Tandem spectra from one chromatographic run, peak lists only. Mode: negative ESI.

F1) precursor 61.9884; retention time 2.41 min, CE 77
45.9935 70
61.9885 999

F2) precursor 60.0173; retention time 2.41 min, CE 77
60.0173 999

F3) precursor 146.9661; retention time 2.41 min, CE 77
44.5449 31
50.2118 34
60.1762 31
61.9885 999
68.8752 33
123.9529 35
128.5033 36

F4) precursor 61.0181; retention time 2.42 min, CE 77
61.0182 999

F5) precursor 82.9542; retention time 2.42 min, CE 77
40.0068 25
41.0146 300
41.9986 52
66.9593 123
68.0018 42
82.9543 999

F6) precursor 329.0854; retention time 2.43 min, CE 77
55.2224 314
61.8392 261
61.9885 999
69.0543 237
94.3371 248
113.3587 248
159.6566 338
222.9235 223

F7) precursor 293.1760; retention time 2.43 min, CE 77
71.0142 69
96.9609 21
192.1160 56
193.1597 48
220.1474 492
221.1549 999
236.1057 554
236.1338 39
274.8812 63
293.1774 61

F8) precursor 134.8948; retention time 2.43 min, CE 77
65.0147 191
66.0098 85
86.0644 35
92.0256 693
99.9261 147
134.8948 999

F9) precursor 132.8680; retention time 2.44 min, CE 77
45.0210 20
55.0059 22
65.0144 18
69.9500 19
75.0930 18
107.8475 17
132.8681 999

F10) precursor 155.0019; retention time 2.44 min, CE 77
92.3626 999

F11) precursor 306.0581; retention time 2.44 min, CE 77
61.9886 999
70.5885 317
86.6509 321
224.6087 376

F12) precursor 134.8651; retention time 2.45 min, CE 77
41.9986 22
65.0145 88
66.0100 27
92.0256 351
99.9263 69
134.8657 999

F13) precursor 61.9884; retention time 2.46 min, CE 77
45.9935 63
61.9885 999

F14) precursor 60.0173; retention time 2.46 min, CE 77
60.0173 999

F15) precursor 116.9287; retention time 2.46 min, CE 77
90.0097 72
99.9259 343
116.9284 999

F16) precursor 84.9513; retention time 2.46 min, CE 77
46.9353 77
68.9567 139
84.9514 999

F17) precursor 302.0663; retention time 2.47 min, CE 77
61.3548 871
73.5186 999
97.4681 879
108.2316 914
268.5735 895

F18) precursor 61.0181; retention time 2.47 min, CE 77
61.0182 999

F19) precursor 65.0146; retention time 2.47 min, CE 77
47.7110 21
65.0146 999

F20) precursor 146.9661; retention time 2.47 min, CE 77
55.6778 27
61.9885 999
62.6493 26
87.5966 25
100.2095 28
102.8246 24
121.6739 25
144.8639 26

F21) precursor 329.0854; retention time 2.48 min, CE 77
52.4432 298
61.9885 999
64.2848 327
112.9041 283
167.4079 364

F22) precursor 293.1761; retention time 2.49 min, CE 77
71.0142 65
96.9604 36
192.1157 42
193.1602 36
220.1470 481
221.1548 999
236.1057 628
274.8810 64
293.1787 64

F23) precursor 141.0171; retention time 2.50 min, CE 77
59.0139 999

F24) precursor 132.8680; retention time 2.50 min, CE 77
41.6045 20
43.6033 19
65.0148 45
78.1574 23
80.3547 20
132.8681 999

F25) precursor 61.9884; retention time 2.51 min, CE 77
45.9935 58
61.9885 999

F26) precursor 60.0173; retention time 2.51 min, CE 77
60.0173 999

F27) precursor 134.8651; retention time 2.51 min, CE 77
65.0146 105
66.0098 42
74.8824 17
80.9655 55
81.9650 23
92.0255 378
92.8948 19
99.9260 57
134.8656 999

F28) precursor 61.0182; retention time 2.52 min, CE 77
61.0182 999

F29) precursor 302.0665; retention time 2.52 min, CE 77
69.2851 970
83.2661 999

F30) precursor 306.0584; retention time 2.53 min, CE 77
53.1439 352
58.0348 324
61.9886 999

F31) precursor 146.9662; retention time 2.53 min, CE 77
45.6483 22
45.9935 34
49.8300 24
61.9885 999
109.5783 21
143.3380 20

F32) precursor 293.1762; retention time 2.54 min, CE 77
71.0142 64
96.9604 27
192.1167 58
193.1595 31
220.1471 500
221.1549 999
236.1055 652
274.8806 95
293.1786 54

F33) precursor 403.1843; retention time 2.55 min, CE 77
61.9885 999
71.9645 179
212.0546 144
340.1876 377

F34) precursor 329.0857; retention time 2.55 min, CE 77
62.0944 856
78.0157 843
80.0615 885
88.9639 851
223.9161 867
277.7746 834
325.0198 999

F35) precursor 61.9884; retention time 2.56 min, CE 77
45.9935 58
61.9885 999

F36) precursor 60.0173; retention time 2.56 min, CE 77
60.0173 999

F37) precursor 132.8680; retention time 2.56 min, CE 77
65.0146 38
88.0343 16
106.0414 18
132.8681 999

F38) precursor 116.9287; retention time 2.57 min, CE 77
55.2380 39
60.3810 40
71.0505 36
99.9259 284
116.9288 999

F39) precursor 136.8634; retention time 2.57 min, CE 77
99.9262 57
136.8629 999

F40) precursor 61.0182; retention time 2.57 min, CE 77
61.0182 999

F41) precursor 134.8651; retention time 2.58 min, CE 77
65.0147 101
66.0100 66
92.0256 568
99.9255 50
105.1348 21
134.8658 999

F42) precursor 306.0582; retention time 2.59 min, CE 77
61.9887 999
96.3346 304
96.9033 270
97.5258 258
104.3646 269
145.4955 266
179.7148 249
229.5671 258
257.9062 308

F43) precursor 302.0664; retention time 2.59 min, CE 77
53.9891 910
69.0714 882
94.9967 999
130.8950 879

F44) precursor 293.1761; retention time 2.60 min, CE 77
71.0141 69
92.0259 26
96.9602 46
148.0541 28
192.1160 56
193.1601 39
216.1121 21
216.9148 23
220.1469 586
220.1739 23
221.1550 999
236.1058 563
236.1341 42
274.8820 52
293.1785 52

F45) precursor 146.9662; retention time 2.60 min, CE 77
45.9936 36
61.9885 999
82.5337 28

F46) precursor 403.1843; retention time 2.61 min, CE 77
61.9885 999
130.0869 225
340.1891 289

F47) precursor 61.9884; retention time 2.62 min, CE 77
45.9935 63
61.9885 999

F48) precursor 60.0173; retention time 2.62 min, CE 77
60.0173 999

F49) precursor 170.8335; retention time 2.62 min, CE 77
52.4595 334
100.3269 368
131.3287 377
146.2771 367
149.3531 425
170.8334 999

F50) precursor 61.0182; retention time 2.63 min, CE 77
61.0182 999

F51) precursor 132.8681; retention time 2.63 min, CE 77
65.0146 72
79.0566 27
106.0408 55
117.9342 20
132.8681 999

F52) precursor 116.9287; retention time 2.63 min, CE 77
66.6412 34
99.9261 323
116.9288 999

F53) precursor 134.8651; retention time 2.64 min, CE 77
41.0146 37
64.9229 26
65.0146 181
66.0099 84
92.0255 805
99.9259 71
134.8656 999

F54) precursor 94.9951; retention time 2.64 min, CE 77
41.9985 120
76.9701 673
94.9950 999

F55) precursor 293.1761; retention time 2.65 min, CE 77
54.0710 20
71.0141 53
79.9575 29
96.9607 35
135.0313 34
148.0534 24
162.0802 21
192.1164 73
193.1610 29
201.0630 25
201.0891 25
220.1473 449
221.1549 999
236.1056 575
236.1339 40
274.8819 66
293.1786 30

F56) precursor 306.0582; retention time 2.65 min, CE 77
56.0810 131
61.9885 999
65.9551 114
178.1584 119

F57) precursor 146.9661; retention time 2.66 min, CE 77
45.9935 31
61.9885 999
105.0467 25

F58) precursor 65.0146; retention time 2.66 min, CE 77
61.8859 11
65.0146 999

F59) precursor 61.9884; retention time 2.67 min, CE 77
45.9935 63
61.9885 999

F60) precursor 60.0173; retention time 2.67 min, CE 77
59.0141 6
60.0173 999

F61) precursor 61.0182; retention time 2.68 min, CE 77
61.0182 999

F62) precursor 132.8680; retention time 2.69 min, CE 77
57.9935 21
65.0148 31
73.0374 26
132.8681 999

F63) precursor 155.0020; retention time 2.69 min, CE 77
90.8441 999

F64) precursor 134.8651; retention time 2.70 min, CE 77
41.0145 28
65.0146 256
66.0100 98
92.0256 999
99.9259 24
133.0159 23
134.8657 397

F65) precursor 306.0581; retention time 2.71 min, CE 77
61.9884 999
74.1872 21
163.0212 25
302.2239 27

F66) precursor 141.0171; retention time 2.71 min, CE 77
59.0139 999

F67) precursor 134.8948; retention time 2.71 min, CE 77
41.0145 21
65.0146 241
66.0099 104
92.0256 999
99.9260 25
133.0159 20
134.8947 171

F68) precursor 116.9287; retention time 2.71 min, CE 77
57.9287 37
99.9262 294
116.9287 999

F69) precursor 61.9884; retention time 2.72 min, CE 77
45.9935 61
61.9885 999

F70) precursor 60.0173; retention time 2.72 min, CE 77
60.0173 999

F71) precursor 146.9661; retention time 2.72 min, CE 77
41.1760 27
61.9885 999
63.4004 29
107.2293 28
110.5243 29
113.4635 28
114.3080 31
129.6132 28
132.1050 37

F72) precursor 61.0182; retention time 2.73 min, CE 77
61.0182 999

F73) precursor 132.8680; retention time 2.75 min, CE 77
102.3352 21
132.8681 999

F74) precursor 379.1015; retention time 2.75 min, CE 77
97.9901 237
135.0318 999
195.0195 216
236.1300 269
288.8716 274

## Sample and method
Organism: Escherichia coli
MS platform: Thermo Orbitrap Exploris 240
Preparation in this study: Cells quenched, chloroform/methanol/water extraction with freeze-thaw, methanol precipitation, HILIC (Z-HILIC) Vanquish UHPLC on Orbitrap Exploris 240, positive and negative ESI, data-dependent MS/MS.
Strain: clinical isolate
Dose: 4x MIC
Time: 4 h
Material: bacterial cell pellet
Project: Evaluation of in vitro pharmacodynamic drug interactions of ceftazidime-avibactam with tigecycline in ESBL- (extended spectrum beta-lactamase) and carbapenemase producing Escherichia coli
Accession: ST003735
